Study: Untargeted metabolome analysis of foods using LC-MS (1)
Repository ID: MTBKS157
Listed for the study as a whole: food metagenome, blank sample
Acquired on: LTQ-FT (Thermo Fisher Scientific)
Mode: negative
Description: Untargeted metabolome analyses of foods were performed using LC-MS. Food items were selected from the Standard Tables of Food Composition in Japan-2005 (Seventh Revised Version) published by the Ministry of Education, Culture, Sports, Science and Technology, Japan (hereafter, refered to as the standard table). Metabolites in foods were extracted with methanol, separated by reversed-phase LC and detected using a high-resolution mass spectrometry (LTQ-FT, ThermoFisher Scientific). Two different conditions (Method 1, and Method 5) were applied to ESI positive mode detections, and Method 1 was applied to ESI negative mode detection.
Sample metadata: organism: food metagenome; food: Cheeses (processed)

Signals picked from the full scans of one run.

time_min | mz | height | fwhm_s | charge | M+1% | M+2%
51.81 | 789.206 | 4.5e4 | 5 | - | - | -
51.81 | 1327.126 | 3.0e4 | 18 | - | - | -
51.81 | 552.438 | 2.9e4 | 48 | - | - | -
51.81 | 1326.057 | 2.6e4 | 14 | 2 | 80 | -
51.84 | 1436.719 | 6.8e4 | 16 | 1 | 81 | 34
51.87 | 1325.623 | 6.7e4 | 16 | 2 | 101 | -
51.87 | 717.853 | 4.3e4 | 12 | 2 | 65 | -
51.87 | 1357.226 | 3.2e4 | 12 | 2 | 164 | -
51.89 | 1343.713 | 9.0e4 | 17 | 2 | 161 | -
51.89 | 1326.625 | 8.9e4 | 14 | - | - | -
51.89 | 1329.232 | 6.6e4 | 16 | - | - | -
51.89 | 1345.717 | 6.3e4 | 17 | - | - | -
51.89 | 613.860 | 6.0e4 | 6 | - | - | -
51.89 | 808.390 | 3.9e4 | 14 | 1 | 49 | -
51.89 | 1381.141 | 3.2e4 | 12 | - | - | -
51.89 | 265.255 | 2.7e4 | 16 | - | - | -
51.92 | 1345.215 | 1.1e5 | 17 | 1 | 36 | -
51.92 | 1157.576 | 9.1e4 | 22 | - | - | -
51.92 | 1325.805 | 3.3e4 | 16 | 2 | 137 | -
51.92 | 1305.239 | 3.3e4 | 9 | 1 | 39 | -
51.92 | 762.417 | 3.1e4 | 10 | 2 | 65 | -
51.92 | 1360.219 | 2.7e4 | 14 | - | - | -
51.95 | 915.429 | 1.3e5 | 14 | 1 | 47 | 14
51.95 | 1358.727 | 3.1e4 | 14 | 1 | 81 | -
51.95 | 1357.216 | 3.1e4 | 16 | 2 | 173 | -
51.98 | 1156.575 | 1.4e5 | 21 | 2 | 137 | -
51.98 | 1366.747 | 8.3e4 | 15 | 1 | 87 | 29
52.01 | 1174.613 | 9.0e4 | 19 | 2 | 112 | -
52.01 | 1158.078 | 5.2e4 | 21 | - | - | -
52.01 | 1145.592 | 5.0e4 | 16 | 1 | 59 | 18
52.01 | 613.843 | 3.7e4 | 10 | - | - | -
52.01 | 1128.114 | 3.5e4 | 20 | 2 | 169 | -
52.01 | 789.222 | 3.1e4 | 22 | - | - | -
52.01 | 1011.449 | 3.0e4 | 12 | - | - | -
52.01 | 552.460 | 2.8e4 | 26 | - | - | -
52.04 | 1099.600 | 3.4e4 | 10 | 2 | 94 | -
52.08 | 964.491 | 1.6e5 | 14 | 1 | 47 | -
52.08 | 1301.663 | 5.7e4 | 18 | 1 | 94 | 31
52.12 | 918.486 | 1.4e5 | 18 | 1 | 51 | 13
52.12 | 1035.434 | 2.7e4 | 20 | 1 | 54 | -
52.15 | 1472.697 | 2.7e4 | 14 | 1 | 78 | -
52.18 | 1221.161 | 6.3e4 | 15 | 2 | 120 | -
52.18 | 1165.557 | 5.0e4 | 9 | 1 | 69 | 21
52.18 | 1129.115 | 3.7e4 | 11 | 1 | 26 | -
52.18 | 690.526 | 3.1e4 | 11 | - | - | -
52.18 | 613.803 | 2.8e4 | 11 | - | - | -
52.21 | 1016.546 | 2.9e4 | 15 | 1 | 63 | -
52.27 | 1307.669 | 1.2e5 | 11 | 1 | 69 | 25
52.27 | 838.425 | 2.6e4 | 33 | 2 | 91 | -
52.30 | 1073.568 | 6.0e4 | 17 | 1 | 67 | 22
52.30 | 613.816 | 3.3e4 | 31 | - | - | -
52.37 | 967.993 | 1.5e5 | 15 | 2 | 109 | -
52.43 | 865.475 | 4.4e4 | 15 | 1 | 51 | 14
52.43 | 1494.735 | 2.8e4 | 11 | 1 | 104 | 38
52.49 | 726.439 | 3.8e4 | 18 | 1 | 38 | -
52.49 | 746.864 | 3.0e4 | 16 | 2 | 81 | -
52.56 | 1497.785 | 5.5e4 | 10 | 3 | 220 | -
52.60 | 782.481 | 4.3e4 | 19 | 1 | 47 | 11
52.63 | 1149.597 | 1.0e5 | 23 | 1 | 60 | 26
52.74 | 1016.547 | 2.9e4 | 17 | 1 | 60 | -
52.82 | 1197.567 | 3.2e4 | 18 | 1 | 72 | 27
52.85 | 1117.588 | 4.4e4 | 35 | 2 | 113 | -
52.85 | 613.787 | 2.6e4 | 12 | - | - | -
52.85 | 690.514 | 2.6e4 | 21 | - | - | -
52.88 | 1147.642 | 1.0e5 | 16 | 2 | 149 | -
52.88 | 963.000 | 7.0e4 | 14 | 2 | 95 | -
52.88 | 1027.533 | 4.3e4 | 16 | 1 | 10 | -
52.88 | 1482.435 | 2.6e4 | 7 | - | - | -
52.91 | 1110.509 | 7.5e4 | 19 | 1 | 72 | 25
52.91 | 1346.677 | 4.8e4 | 16 | 1 | 70 | 27
52.91 | 1400.733 | 4.0e4 | 14 | 1 | 76 | 36
52.94 | 1026.028 | 1.4e5 | 21 | 2 | 123 | -
52.94 | 940.463 | 4.1e4 | 16 | 1 | 45 | 16
52.97 | 1107.550 | 6.7e4 | 17 | 1 | 68 | 27
52.97 | 1213.594 | 4.1e4 | 12 | 1 | 68 | 30
52.97 | 1097.082 | 4.0e4 | 16 | 2 | 130 | -
52.97 | 880.468 | 3.4e4 | 14 | 2 | 117 | -
53.09 | 1321.680 | 7.2e4 | 14 | 2 | 147 | -
53.13 | 1299.180 | 4.0e4 | 21 | 1 | 32 | -
53.13 | 1492.801 | 3.0e4 | 14 | - | - | -
53.13 | 1299.682 | 2.9e4 | 21 | 1 | 21 | -
53.13 | 1492.131 | 2.6e4 | 16 | - | - | -
53.17 | 981.468 | 1.6e5 | 16 | 1 | 48 | 17
53.24 | 1492.465 | 2.6e4 | 19 | 1 | 32 | -
53.24 | 1298.677 | 2.6e4 | 31 | - | - | -
53.36 | 978.369 | 3.2e4 | 18 | 1 | 26 | -
53.39 | 920.371 | 5.9e4 | 15 | 1 | 43 | 15
53.39 | 1413.764 | 4.1e4 | 9 | 2 | 130 | -
53.43 | 1419.715 | 5.8e4 | 13 | - | - | -
53.43 | 690.547 | 4.6e4 | 15 | - | - | -
53.43 | 613.821 | 4.2e4 | 15 | - | - | -
53.43 | 424.958 | 2.8e4 | 34 | - | - | -
53.50 | 1090.620 | 1.1e5 | 18 | 2 | 144 | -
53.50 | 725.371 | 4.0e4 | 16 | 1 | 31 | -
53.50 | 787.371 | 3.9e4 | 17 | 1 | 37 | -
53.53 | 944.978 | 3.2e4 | 16 | 2 | 134 | -
53.53 | 1074.068 | 2.6e4 | 10 | 2 | 105 | -
53.56 | 915.424 | 8.4e4 | 16 | 1 | 53 | 14
53.56 | 1163.613 | 3.2e4 | 14 | 1 | 87 | -
53.60 | 990.031 | 2.8e4 | 12 | 2 | 97 | -
